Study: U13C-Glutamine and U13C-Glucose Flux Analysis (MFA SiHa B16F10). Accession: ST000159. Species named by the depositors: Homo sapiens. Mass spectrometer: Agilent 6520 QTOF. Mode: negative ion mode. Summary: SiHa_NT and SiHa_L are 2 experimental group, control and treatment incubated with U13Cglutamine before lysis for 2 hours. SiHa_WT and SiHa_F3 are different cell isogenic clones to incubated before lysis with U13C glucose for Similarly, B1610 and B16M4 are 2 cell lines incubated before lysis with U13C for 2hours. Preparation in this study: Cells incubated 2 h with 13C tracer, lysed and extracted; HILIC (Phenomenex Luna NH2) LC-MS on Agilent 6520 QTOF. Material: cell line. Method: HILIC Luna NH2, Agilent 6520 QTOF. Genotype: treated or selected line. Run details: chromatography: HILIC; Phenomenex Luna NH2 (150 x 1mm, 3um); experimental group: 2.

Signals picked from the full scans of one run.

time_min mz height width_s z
9.32 539.136 7.6e3 56 1
9.37 557.195 1.2e4 57 1
9.37 551.176 5.0e3 60 1
9.40 174.085 4.5e4 64 1
9.42 145.059 1.9e4 56 1
9.45 131.080 3.0e4 66 1
9.50 556.192 5.2e3 55 -
9.62 258.919 1.2e4 49 -
9.64 980.017 1.5e5 4 -
9.64 955.972 1.5e5 4 1
9.64 119.036 5.6e4 4 1
9.64 805.984 3.0e4 4 1
9.64 966.000 1.7e4 4 1
9.64 1040.038 1.5e4 4 1
9.64 996.012 1.2e4 4 1
9.64 982.995 7.9e3 4 1
9.64 261.054 7.0e3 109 -
9.64 982.020 5.6e3 4 -
9.64 1001.917 4.7e3 7 -
9.64 999.921 4.4e3 5 -
9.64 705.990 4.2e3 4 -
9.65 789.547 2.3e4 48 1
9.70 788.544 4.6e4 48 -
9.70 330.917 6.4e3 51 -
9.70 312.907 4.6e3 52 -
9.97 208.933 5.3e3 62 -
9.99 247.038 2.4e4 120 -
10.02 215.033 5.7e3 14 -
10.05 524.297 5.1e3 16 -
10.09 249.035 9.9e3 116 -
10.14 205.062 3.8e4 28 1
10.14 204.064 1.3e4 26 -
10.14 273.985 7.9e3 19 -
10.15 202.052 3.0e4 28 1
10.15 201.057 7.6e3 13 -
10.15 270.975 6.0e3 25 -
10.17 305.009 7.6e3 9 -
10.17 115.021 6.0e3 15 -
10.17 312.091 4.3e3 13 -
10.19 154.061 1.1e5 29 1
10.19 224.021 4.1e4 8 1
10.19 227.031 2.7e4 8 1
10.19 181.050 2.0e4 11 1
10.19 221.012 1.5e4 5 1
10.19 301.999 1.2e4 8 1
10.19 152.000 5.6e3 8 -
10.19 298.989 4.8e3 8 -
10.19 148.989 4.3e3 11 -
10.20 299.051 7.1e3 7 -
10.20 296.044 4.5e3 5 -
10.22 319.130 1.6e4 9 1
10.22 316.120 1.2e4 8 -
10.22 318.132 5.5e3 7 -
10.22 199.071 5.2e3 11 -
10.22 161.994 4.5e3 26 -
10.24 218.103 4.7e5 13 1
10.24 322.077 3.3e4 10 1
10.24 254.079 3.2e4 12 1
10.24 146.081 2.1e4 15 1
10.24 321.080 8.1e3 10 -
10.24 226.088 5.6e3 9 -
10.24 88.040 5.5e3 15 -
10.27 190.051 7.7e4 12 1
10.27 193.061 4.8e4 12 -
10.27 189.048 3.1e4 12 -
10.27 187.041 2.8e4 12 1
10.27 192.063 1.7e4 12 -
10.27 268.800 1.1e4 16 -
10.27 270.797 7.6e3 17 -
10.27 266.803 6.7e3 17 -
10.27 186.044 6.5e3 13 -
10.27 152.883 4.3e3 17 -
10.29 212.020 1.3e4 15 1
10.29 92.928 7.7e3 18 -
10.29 94.925 5.5e3 18 -
10.32 276.061 8.0e3 14 -
10.34 146.982 4.3e3 18 -
10.35 174.037 7.8e3 28 -
10.35 149.993 6.7e3 15 -
10.35 171.027 5.8e3 30 -
10.37 437.213 1.8e4 8 1
10.39 214.044 7.5e3 5 -
10.42 128.035 1.5e4 20 -
10.42 300.106 5.9e3 24 -
10.50 441.131 6.2e3 13 -
10.50 204.048 4.4e3 9 -
10.52 92.035 6.3e3 10 -
10.54 116.972 1.4e4 47 -
10.54 221.052 4.4e3 10 -
10.55 258.047 5.7e3 36 -
10.55 386.942 4.7e3 26 -
10.57 118.969 5.1e3 38 -
10.57 340.049 4.5e3 14 -
10.65 176.044 9.0e3 42 -
10.65 280.975 4.8e3 38 -
10.67 236.065 9.6e3 35 -
10.67 271.099 5.9e3 110 -
10.67 391.288 4.3e3 36 -
10.69 207.069 1.2e4 111 -
10.70 362.978 7.4e3 35 -
10.72 405.157 7.1e3 31 -
10.72 285.101 6.0e3 108 -
10.75 340.050 4.5e3 34 -
10.85 450.979 7.2e3 31 -
10.85 368.976 6.3e3 33 -
10.89 328.984 2.0e4 31 1
10.89 774.965 4.7e3 23 -
10.92 444.988 6.3e3 37 -
10.94 980.016 6.6e4 51 1
10.97 902.999 7.5e3 17 -
10.97 680.956 6.6e3 25 -
10.97 591.017 5.6e3 12 -
10.97 526.983 5.5e3 31 -
10.97 657.996 4.7e3 23 -
10.97 608.985 4.7e3 30 -
10.99 410.987 3.2e4 29 -
10.99 574.992 2.9e4 24 -
10.99 388.029 1.7e4 21 -
10.99 696.987 8.3e3 23 -
10.99 444.981 6.5e3 34 -
10.99 778.987 5.7e3 21 -
10.99 586.996 4.4e3 25 1
10.99 422.993 4.3e3 32 -
11.00 273.128 6.3e3 20 2
11.00 526.992 5.8e3 54 -
11.00 957.986 4.5e3 36 -
11.04 345.015 3.7e4 29 -
11.04 427.018 2.6e4 26 -
11.04 575.995 4.9e3 25 -
11.04 985.000 4.8e3 15 -
11.04 224.023 4.6e3 91 -
11.04 389.030 4.6e3 20 -
11.04 340.989 4.5e3 32 -
11.04 690.985 4.5e3 24 -
11.04 668.994 4.3e3 20 -
11.07 389.034 5.0e3 72 -
11.09 608.997 5.0e3 54 -
11.10 955.992 1.2e4 54 -
11.10 405.163 5.8e3 37 -
11.14 373.014 4.5e3 54 -
11.14 346.022 4.4e3 54 -
11.14 691.000 4.3e3 54 1
11.15 797.052 1.3e4 54 1
11.17 59.014 9.4e4 98 -
11.17 362.982 7.0e3 55 -
11.19 387.031 1.6e5 54 -
11.19 305.025 1.3e5 75 1
11.19 223.020 6.0e4 94 -
11.19 575.003 3.2e4 54 -
11.19 470.037 1.5e4 69 1
11.19 634.049 9.3e3 54 1
11.19 903.022 8.2e3 54 -
11.19 844.981 6.5e3 54 -
11.19 740.014 4.5e3 53 -
11.20 715.052 3.1e4 54 1
11.20 821.018 1.3e4 54 -
11.20 591.032 6.8e3 54 -
11.22 551.041 7.5e4 54 -
11.24 657.008 2.5e4 54 1
11.24 587.006 5.0e3 42 -
11.25 141.017 5.3e5 112 -
11.25 469.036 1.1e5 54 -
11.25 739.014 2.0e4 54 -
11.25 879.053 6.5e3 35 -
11.25 576.005 5.3e3 54 -
11.27 633.047 4.8e4 54 -
11.29 926.985 5.3e3 54 1
11.29 938.992 4.5e3 44 -
11.30 509.029 1.9e4 54 -
11.30 143.021 5.8e3 113 -
11.30 985.024 5.3e3 54 -
11.32 552.044 1.2e4 54 -
11.32 505.004 7.3e3 54 -
11.32 774.981 5.3e3 54 -
11.34 388.034 2.1e4 54 -
11.35 380.110 5.7e3 26 -
11.35 422.996 5.2e3 86 -
11.37 142.020 2.5e4 110 -
11.37 127.001 4.9e3 95 -
11.39 216.099 2.2e4 28 1
11.39 462.115 4.2e3 20 -
11.40 669.008 4.9e3 54 -
11.44 298.104 1.0e4 29 -
11.49 697.001 9.8e3 44 -
11.49 806.001 8.1e3 54 -
11.50 492.998 2.9e4 54 -
11.50 427.024 2.7e4 54 -
11.50 779.006 6.1e3 53 -
11.52 614.996 1.2e4 54 -
11.52 879.044 5.0e3 8 -
11.55 410.993 3.6e4 54 -
11.55 680.969 7.4e3 44 -
11.55 762.976 7.0e3 54 -
11.60 879.031 4.3e3 11 -
11.65 444.980 4.7e3 43 -
11.67 368.981 5.9e3 54 -
11.67 405.163 5.9e3 13 -
11.69 980.040 6.7e4 54 1
11.70 263.013 1.2e4 146 -
11.70 532.991 1.2e4 54 -
